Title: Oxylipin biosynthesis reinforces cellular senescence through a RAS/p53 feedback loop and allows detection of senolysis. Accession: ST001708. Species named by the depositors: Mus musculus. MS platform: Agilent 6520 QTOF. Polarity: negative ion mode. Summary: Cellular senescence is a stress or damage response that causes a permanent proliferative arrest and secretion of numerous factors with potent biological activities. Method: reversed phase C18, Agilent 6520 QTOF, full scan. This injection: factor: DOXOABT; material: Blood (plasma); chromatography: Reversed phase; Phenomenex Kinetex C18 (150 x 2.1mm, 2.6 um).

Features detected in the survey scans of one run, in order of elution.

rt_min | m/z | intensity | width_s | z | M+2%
29.08 | 519.435 | 1.3e3 | 20 | - | -
29.08 | 1087.845 | 1.3e3 | 9 | - | -
29.08 | 477.418 | 1.3e3 | 9 | - | -
29.10 | 921.716 | 3.3e3 | 24 | - | -
29.10 | 989.768 | 3.1e3 | 27 | 1 | -
29.10 | 737.569 | 3.1e3 | 14 | - | -
29.10 | 819.665 | 3.0e3 | 13 | - | -
29.10 | 831.673 | 2.5e3 | 12 | - | -
29.10 | 1023.778 | 2.3e3 | 12 | - | -
29.10 | 836.428 | 2.1e3 | 24 | - | -
29.10 | 1081.802 | 1.8e3 | 13 | - | -
29.10 | 1137.844 | 1.8e3 | 11 | - | -
29.12 | 591.541 | 3.2e3 | 17 | - | -
29.12 | 367.348 | 2.8e3 | 10 | - | -
29.12 | 835.678 | 2.2e3 | 32 | - | -
29.12 | 917.735 | 2.0e3 | 14 | - | -
29.12 | 1091.847 | 1.6e3 | 11 | - | -
29.12 | 987.778 | 1.5e3 | 11 | - | -
29.12 | 794.656 | 1.4e3 | 12 | - | -
29.12 | 241.211 | 1.3e3 | 12 | - | -
29.13 | 137.094 | 3.0e3 | 81 | - | -
29.13 | 605.529 | 2.6e3 | 54 | - | -
29.13 | 731.628 | 2.6e3 | 14 | - | -
29.13 | 875.729 | 2.4e3 | 6 | - | -
29.13 | 507.459 | 2.3e3 | 12 | - | -
29.15 | 893.708 | 3.4e3 | 15 | - | -
29.15 | 739.583 | 3.2e3 | 9 | - | -
29.15 | 947.742 | 3.1e3 | 18 | - | -
29.15 | 723.564 | 2.8e3 | 6 | - | -
29.15 | 860.539 | 2.6e3 | 11 | - | -
29.15 | 937.705 | 2.6e3 | 31 | - | -
29.15 | 751.578 | 2.5e3 | 12 | - | -
29.15 | 792.664 | 2.5e3 | 4 | - | -
29.15 | 797.588 | 2.3e3 | 12 | - | -
29.15 | 1135.840 | 1.9e3 | 5 | - | -
29.15 | 1020.792 | 1.9e3 | 12 | - | -
29.15 | 1147.851 | 1.9e3 | 4 | - | -
29.15 | 929.692 | 1.8e3 | 8 | - | -
29.15 | 985.726 | 1.8e3 | 12 | - | -
29.15 | 1095.811 | 1.6e3 | 19 | - | -
29.17 | 387.341 | 2.9e3 | 29 | - | -
29.17 | 893.729 | 2.4e3 | 8 | - | -
29.17 | 227.195 | 1.8e3 | 15 | - | -
29.17 | 655.439 | 1.8e3 | 12 | - | -
29.17 | 293.198 | 1.6e3 | 9 | - | -
29.17 | 173.072 | 1.6e3 | 13 | - | -
29.17 | 1015.790 | 1.4e3 | 15 | - | -
29.17 | 920.739 | 1.3e3 | 10 | - | -
29.17 | 818.664 | 1.2e3 | 9 | - | -
29.18 | 481.405 | 1.7e3 | 14 | - | -
29.18 | 131.035 | 1.6e3 | 15 | - | -
29.20 | 851.658 | 2.9e3 | 7 | - | -
29.20 | 951.720 | 2.8e3 | 29 | - | -
29.20 | 765.626 | 2.8e3 | 10 | - | -
29.20 | 977.764 | 2.7e3 | 15 | - | -
29.20 | 991.791 | 2.6e3 | 48 | - | -
29.20 | 825.446 | 2.5e3 | 15 | - | -
29.20 | 1105.837 | 2.3e3 | 9 | - | -
29.20 | 1021.797 | 2.2e3 | 33 | - | -
29.20 | 396.388 | 2.2e3 | 18 | - | -
29.20 | 939.709 | 2.0e3 | 13 | - | -
29.20 | 509.423 | 2.0e3 | 8 | - | -
29.20 | 780.381 | 2.0e3 | 15 | - | -
29.20 | 834.655 | 1.9e3 | 9 | - | -
29.20 | 887.686 | 1.9e3 | 12 | - | -
29.20 | 976.770 | 1.8e3 | 12 | - | -
29.20 | 1147.873 | 1.7e3 | 6 | - | -
29.20 | 1145.860 | 1.6e3 | 11 | - | -
29.20 | 938.705 | 1.6e3 | 15 | - | -
29.22 | 761.664 | 3.4e3 | 9 | - | -
29.22 | 451.436 | 3.1e3 | 7 | - | -
29.22 | 847.706 | 2.6e3 | 9 | - | -
29.22 | 993.775 | 2.4e3 | 35 | - | -
29.22 | 269.208 | 2.2e3 | 7 | - | -
29.22 | 185.082 | 1.9e3 | 6 | - | -
29.22 | 1067.791 | 1.8e3 | 22 | - | -
29.22 | 1049.811 | 1.7e3 | 10 | - | -
29.22 | 282.248 | 1.6e3 | 11 | - | -
29.22 | 566.522 | 1.5e3 | 20 | - | -
29.22 | 1045.826 | 1.4e3 | 9 | - | -
29.23 | 171.100 | 3.1e3 | 4 | - | -
29.23 | 81.035 | 2.2e3 | 115 | - | -
29.23 | 829.676 | 2.1e3 | 11 | - | -
29.23 | 109.065 | 2.1e3 | 126 | - | -
29.23 | 93.033 | 1.8e3 | 45 | - | -
29.23 | 632.594 | 1.8e3 | 17 | - | -
29.23 | 147.068 | 1.7e3 | 18 | - | -
29.23 | 811.651 | 1.5e3 | 15 | - | -
29.23 | 943.754 | 1.2e3 | 12 | - | -
29.25 | 825.638 | 3.0e3 | 9 | - | -
29.25 | 1005.772 | 2.9e3 | 23 | - | -
29.25 | 739.566 | 2.8e3 | 9 | - | -
29.25 | 945.771 | 2.3e3 | 12 | - | -
29.25 | 1049.793 | 2.3e3 | 30 | - | -
29.25 | 981.714 | 2.2e3 | 10 | - | -
29.25 | 959.770 | 1.9e3 | 9 | - | -
29.25 | 1123.825 | 1.9e3 | 9 | - | -
29.25 | 511.400 | 1.9e3 | 11 | - | -
29.27 | 691.603 | 3.2e3 | 30 | - | -
29.27 | 861.732 | 2.5e3 | 15 | - | -
